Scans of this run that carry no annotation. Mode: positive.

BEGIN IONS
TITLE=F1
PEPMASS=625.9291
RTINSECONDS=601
133.086 79
134.089 17
144.078 24
166.087 35
177.112 48
188.102 26
221.138 27
283.261 100
284.268 16
377.216 62
END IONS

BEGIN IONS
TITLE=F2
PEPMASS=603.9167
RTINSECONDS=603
133.086 100
134.091 25
144.078 64
155.178 25
166.090 63
177.112 46
188.099 26
210.114 30
221.141 36
333.186 69
377.214 40
569.313 25
END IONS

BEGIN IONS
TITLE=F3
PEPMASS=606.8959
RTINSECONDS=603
177.111 4
603.443 69
604.445 100
606.895 37
END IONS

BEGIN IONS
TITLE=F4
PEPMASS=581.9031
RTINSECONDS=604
124.080 19
133.086 88
144.077 24
166.087 17
177.112 47
178.113 17
188.103 30
283.262 100
284.263 24
311.291 21
368.353 16
421.234 35
457.314 16
569.317 21
END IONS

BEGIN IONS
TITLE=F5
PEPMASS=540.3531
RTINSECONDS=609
133.084 10
144.076 6
166.088 8
177.109 10
188.109 5
283.261 7
421.240 5
540.354 100
END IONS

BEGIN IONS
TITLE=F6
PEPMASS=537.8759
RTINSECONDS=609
133.086 100
144.076 64
177.112 64
188.098 28
221.137 53
283.264 54
333.184 24
377.211 26
413.288 26
471.330 31
525.283 33
END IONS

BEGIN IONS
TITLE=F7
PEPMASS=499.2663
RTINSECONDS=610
142.938 12
375.280 1
419.307 2
420.317 1
496.831 1
499.266 100
END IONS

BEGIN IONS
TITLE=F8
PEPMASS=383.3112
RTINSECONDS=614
338.378 2
368.382 4
383.312 100
END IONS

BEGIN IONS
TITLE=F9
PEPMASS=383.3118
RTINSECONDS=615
214.250 1
368.395 1
383.311 100
END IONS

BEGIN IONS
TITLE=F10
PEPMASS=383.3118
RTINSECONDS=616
212.233 2
214.252 2
368.389 3
383.311 100
END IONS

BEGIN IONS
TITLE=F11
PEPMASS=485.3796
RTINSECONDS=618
485.380 100
END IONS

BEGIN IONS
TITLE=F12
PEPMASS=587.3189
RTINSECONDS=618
133.086 4
177.114 6
467.370 8
507.367 4
540.354 12
540.853 10
587.319 100
END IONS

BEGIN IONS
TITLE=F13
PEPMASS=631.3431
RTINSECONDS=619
511.394 8
584.885 3
631.347 100
END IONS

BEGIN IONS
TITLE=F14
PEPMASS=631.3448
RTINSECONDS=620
133.084 4
511.399 7
584.383 6
631.344 100
END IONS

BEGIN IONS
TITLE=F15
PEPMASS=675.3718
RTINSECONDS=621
675.370 100
675.497 4
END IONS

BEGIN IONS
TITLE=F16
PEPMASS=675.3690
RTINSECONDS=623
675.368 100
END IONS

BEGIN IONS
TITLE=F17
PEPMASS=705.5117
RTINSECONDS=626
704.495 5
705.509 100
END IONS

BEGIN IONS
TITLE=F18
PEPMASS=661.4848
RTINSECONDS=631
660.468 5
661.485 100
END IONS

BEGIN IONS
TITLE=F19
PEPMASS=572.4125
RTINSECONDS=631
571.421 10
572.412 100
END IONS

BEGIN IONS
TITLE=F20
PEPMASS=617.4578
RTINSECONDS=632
616.430 2
617.460 100
END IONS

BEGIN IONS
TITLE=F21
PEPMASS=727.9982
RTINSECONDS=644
133.085 69
144.076 34
177.113 100
178.113 19
188.102 26
210.106 19
221.138 50
333.191 19
375.190 20
END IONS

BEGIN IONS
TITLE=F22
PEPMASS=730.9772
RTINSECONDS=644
144.075 6
177.111 6
375.194 5
730.976 100
END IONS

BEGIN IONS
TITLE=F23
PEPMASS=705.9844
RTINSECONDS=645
133.087 100
134.087 17
144.076 58
166.090 64
177.112 76
188.102 49
210.117 18
221.135 47
254.143 34
415.259 19
419.219 18
421.234 27
527.393 19
701.397 20
END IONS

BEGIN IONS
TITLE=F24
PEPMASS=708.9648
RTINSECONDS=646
133.086 7
144.076 9
166.089 7
177.113 6
188.102 5
254.140 3
309.182 3
333.188 5
702.411 5
708.963 100
END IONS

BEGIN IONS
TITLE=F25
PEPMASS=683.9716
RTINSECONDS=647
133.088 100
144.076 56
155.099 30
166.088 32
177.112 39
178.113 20
188.103 48
210.111 25
221.138 27
289.161 19
333.188 22
377.212 25
378.222 20
419.227 18
END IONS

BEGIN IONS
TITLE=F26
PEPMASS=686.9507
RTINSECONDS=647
133.087 7
144.076 10
166.089 4
177.114 7
188.101 8
210.111 3
333.185 4
377.214 3
419.218 3
457.322 2
686.950 100
END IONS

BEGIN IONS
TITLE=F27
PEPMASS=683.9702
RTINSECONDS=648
133.086 100
144.075 37
166.088 37
177.112 54
188.101 44
210.113 35
221.139 19
333.186 15
377.211 43
421.237 24
END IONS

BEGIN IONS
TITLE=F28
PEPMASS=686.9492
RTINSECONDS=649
133.085 8
144.071 7
166.086 9
188.103 6
221.135 7
377.214 6
487.320 6
686.949 100
END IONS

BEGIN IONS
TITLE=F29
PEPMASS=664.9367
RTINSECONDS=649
133.085 8
144.078 9
166.089 4
177.111 3
178.112 3
188.099 4
210.114 3
221.135 3
333.181 3
377.212 5
421.242 3
664.936 100
END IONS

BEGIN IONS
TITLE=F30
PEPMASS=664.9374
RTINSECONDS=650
133.086 11
134.091 3
144.076 7
166.090 6
177.111 7
188.101 3
210.117 3
221.137 5
265.166 3
333.181 5
375.201 3
377.217 5
463.241 3
664.938 100
END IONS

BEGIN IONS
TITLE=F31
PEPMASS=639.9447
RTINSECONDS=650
131.070 24
133.087 80
144.077 100
166.090 79
177.110 92
188.101 23
210.115 22
287.144 22
309.193 23
333.187 33
375.191 23
377.217 24
479.241 22
543.384 29
END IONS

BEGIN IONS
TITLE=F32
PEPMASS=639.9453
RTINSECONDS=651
117.090 13
133.086 100
144.077 45
166.090 29
177.111 54
178.114 18
188.102 25
221.136 23
243.120 12
333.184 15
377.212 23
419.224 17
421.233 12
471.327 14
END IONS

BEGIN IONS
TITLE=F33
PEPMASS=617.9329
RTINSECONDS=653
133.086 100
144.077 73
155.102 21
166.088 61
177.113 68
188.102 26
210.114 24
221.140 25
377.213 43
421.236 21
485.342 21
569.306 21
613.339 22
615.443 87
END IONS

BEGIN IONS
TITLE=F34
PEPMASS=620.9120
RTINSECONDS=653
133.086 4
144.076 7
166.090 6
177.112 7
188.102 4
221.140 2
289.164 2
333.189 2
377.210 4
419.217 2
421.240 4
613.344 2
614.347 2
620.912 100
END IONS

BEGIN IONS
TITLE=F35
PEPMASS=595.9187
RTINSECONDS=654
133.086 97
144.078 100
166.090 23
177.114 89
188.102 24
221.138 48
232.126 22
289.161 20
333.184 22
377.213 48
419.215 21
421.240 32
485.355 24
569.312 27
END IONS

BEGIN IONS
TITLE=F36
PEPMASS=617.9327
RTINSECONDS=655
133.087 73
144.079 86
166.088 94
177.112 100
188.102 44
232.122 68
333.186 73
375.190 46
377.214 54
421.231 52
513.377 45
525.285 54
615.443 89
END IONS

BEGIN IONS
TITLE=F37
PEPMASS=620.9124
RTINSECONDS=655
144.079 8
166.085 4
177.114 5
188.096 4
333.188 4
421.236 5
569.304 4
620.911 100
END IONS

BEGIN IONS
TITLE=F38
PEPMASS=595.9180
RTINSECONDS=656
102.070 21
133.086 100
134.088 31
144.076 96
166.087 52
177.110 77
188.102 31
221.135 22
333.185 28
377.208 35
421.233 29
END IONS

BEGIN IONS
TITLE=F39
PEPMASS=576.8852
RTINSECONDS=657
133.086 8
177.113 7
221.132 5
333.181 7
377.211 5
421.248 5
569.316 5
570.314 4
576.882 100
END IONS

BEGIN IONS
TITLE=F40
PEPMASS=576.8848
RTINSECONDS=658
133.086 8
144.073 8
166.090 6
177.114 5
377.212 5
421.244 4
525.283 3
576.885 100
END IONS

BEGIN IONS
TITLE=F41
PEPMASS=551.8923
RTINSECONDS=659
131.072 22
133.086 100
144.076 37
166.090 29
177.112 94
221.137 23
333.179 19
377.214 43
421.244 42
481.257 21
499.363 16
525.286 24
END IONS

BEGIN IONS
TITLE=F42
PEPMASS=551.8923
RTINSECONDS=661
133.086 100
144.078 76
166.087 93
177.112 60
221.138 40
289.155 40
377.205 60
471.322 55
525.287 49
END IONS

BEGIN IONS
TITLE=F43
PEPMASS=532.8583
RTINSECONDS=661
133.086 12
177.111 8
210.113 7
421.226 8
526.291 6
532.856 100
END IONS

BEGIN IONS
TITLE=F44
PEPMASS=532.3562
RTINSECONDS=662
133.088 8
144.077 9
177.108 6
261.141 4
377.210 6
525.284 5
532.355 100
END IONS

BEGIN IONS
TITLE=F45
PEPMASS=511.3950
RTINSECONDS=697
511.394 100
END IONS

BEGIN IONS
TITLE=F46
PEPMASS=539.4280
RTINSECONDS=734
537.495 4
539.427 100
END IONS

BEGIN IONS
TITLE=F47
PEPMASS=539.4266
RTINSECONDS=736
539.427 100
END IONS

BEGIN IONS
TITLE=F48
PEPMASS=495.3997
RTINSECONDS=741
311.292 19
312.296 6
495.399 100
END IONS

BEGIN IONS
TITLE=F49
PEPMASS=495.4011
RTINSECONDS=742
311.292 21
312.297 5
495.399 100
END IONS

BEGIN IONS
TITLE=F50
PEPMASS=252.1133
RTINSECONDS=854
119.083 10
133.089 10
134.096 23
145.089 5
146.096 20
147.101 4
158.095 12
160.111 9
162.088 6
176.142 100
177.147 10
184.049 7
194.070 6
252.112 63
END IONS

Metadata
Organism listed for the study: Homo sapiens
Instrument: maXis
Health: no asthma
Material: child mattress dust
Dataset: Mattress Dust
MassIVE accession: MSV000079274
